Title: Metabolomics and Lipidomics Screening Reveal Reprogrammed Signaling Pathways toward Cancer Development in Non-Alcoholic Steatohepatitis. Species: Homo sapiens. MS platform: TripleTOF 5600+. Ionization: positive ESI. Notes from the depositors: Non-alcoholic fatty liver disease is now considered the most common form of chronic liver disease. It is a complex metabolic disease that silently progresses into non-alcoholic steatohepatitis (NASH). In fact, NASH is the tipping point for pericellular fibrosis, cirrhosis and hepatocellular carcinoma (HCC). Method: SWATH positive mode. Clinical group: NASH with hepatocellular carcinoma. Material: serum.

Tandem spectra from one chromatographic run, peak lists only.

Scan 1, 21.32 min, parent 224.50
- 205.158   100
- 149.022   85
- 217.104   24
- 220.181   24
- 219.172   23
- 206.160   20
- 159.065   19
- 207.166   17
- 145.100   17
- 129.066   17
- 119.084   16
- 217.187   16
- 173.086   15
- 161.134   14
- 81.068   14
- 93.068   14
- 203.140   14
- 221.149   14

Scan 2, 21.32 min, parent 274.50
- 149.023   100
- 256.263   20
- 150.026   17
- 205.084   7
- 270.279   6
- 57.070   4
- 95.085   4
- 81.069   4
- 121.027   3

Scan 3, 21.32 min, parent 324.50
- 311.308   100
- 151.097   66
- 304.304   54
- 311.239   39
- 147.081   37
- 319.280   36
- 317.120   31
- 312.316   29
- 307.258   28
- 133.101   27
- 95.086   26
- 303.225   25
- 111.115   24
- 321.222   23
- 107.083   22
- 69.069   22
- 289.266   21
- 173.140   21

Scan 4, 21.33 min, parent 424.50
- 239.149   100
- 421.344   89
- 403.320   62
- 385.310   57
- 405.336   54
- 419.317   53
- 415.280   46
- 133.086   41
- 401.313   40
- 405.157   40
- 387.321   38
- 422.348   37
- 377.343   37
- 417.336   35
- 404.323   29
- 407.330   27
- 415.349   27
- 361.306   25

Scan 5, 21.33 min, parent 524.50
- 501.392   100
- 503.325   100
- 505.329   69
- 515.370   65
- 519.403   63
- 513.356   61
- 509.378   56
- 507.352   48
- 517.388   47
- 475.384   47
- 503.405   42
- 502.396   39
- 521.417   33
- 473.363   32
- 491.376   32
- 493.388   31
- 327.202   29
- 504.326   28

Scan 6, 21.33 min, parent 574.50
- 557.368   100
- 559.388   94
- 550.628   84
- 558.371   42
- 551.366   37
- 561.404   37
- 560.393   36
- 551.631   33
- 559.467   31
- 279.232   31
- 563.337   29
- 555.351   29
- 570.456   27
- 561.477   27
- 519.405   27
- 517.389   26
- 552.392   25
- 567.284   25

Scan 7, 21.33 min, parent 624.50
- 619.483   100
- 617.460   73
- 615.445   62
- 621.432   62
- 620.482   52
- 610.187   48
- 605.430   45
- 607.449   41
- 613.334   41
- 616.451   40
- 618.455   39
- 614.489   37
- 355.073   36
- 603.416   34
- 611.363   32
- 609.468   31
- 603.522   30
- 611.188   30

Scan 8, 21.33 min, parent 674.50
- 647.358   100
- 658.508   85
- 664.399   80
- 663.432   78
- 657.431   75
- 665.411   64
- 651.434   57
- 648.362   55
- 309.279   52
- 659.416   47
- 661.405   44
- 650.443   37
- 653.431   37
- 655.414   31
- 671.398   30
- 672.448   28
- 184.074   28
- 662.420   24

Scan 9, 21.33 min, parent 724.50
- 184.073   100
- 703.573   85
- 704.568   46
- 309.279   44
- 702.536   35
- 716.476   31
- 705.541   20
- 716.982   18
- 719.569   16
- 717.484   16
- 708.476   15
- 718.546   14
- 709.458   11
- 721.477   11
- 715.541   11
- 707.965   11
- 310.279   10
- 711.487   10

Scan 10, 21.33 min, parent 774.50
- 772.580   100
- 756.556   31
- 184.073   30
- 760.501   21
- 757.555   19
- 309.280   19
- 767.536   16
- 768.527   15
- 758.555   14
- 755.536   14
- 761.526   13
- 752.490   10
- 761.011   10
- 157.122   8
- 751.543   7
- 769.563   6
- 770.522   6
- 754.539   6

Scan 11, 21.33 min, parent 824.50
- 806.572   100
- 818.517   75
- 804.539   71
- 807.575   68
- 820.527   50
- 819.510   48
- 184.075   37
- 309.281   36
- 805.040   35
- 805.552   35
- 821.522   34
- 802.534   30
- 808.564   29
- 811.511   27
- 815.539   25
- 803.513   23
- 812.547   22
- 814.568   18

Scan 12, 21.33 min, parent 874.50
- 870.584   100
- 603.539   81
- 861.521   78
- 854.531   76
- 869.493   74
- 871.580   72
- 853.535   67
- 864.526   66
- 865.535   65
- 871.076   62
- 872.574   59
- 867.535   57
- 858.532   55
- 575.504   49
- 860.517   49
- 853.652   49
- 599.511   47
- 869.579   46
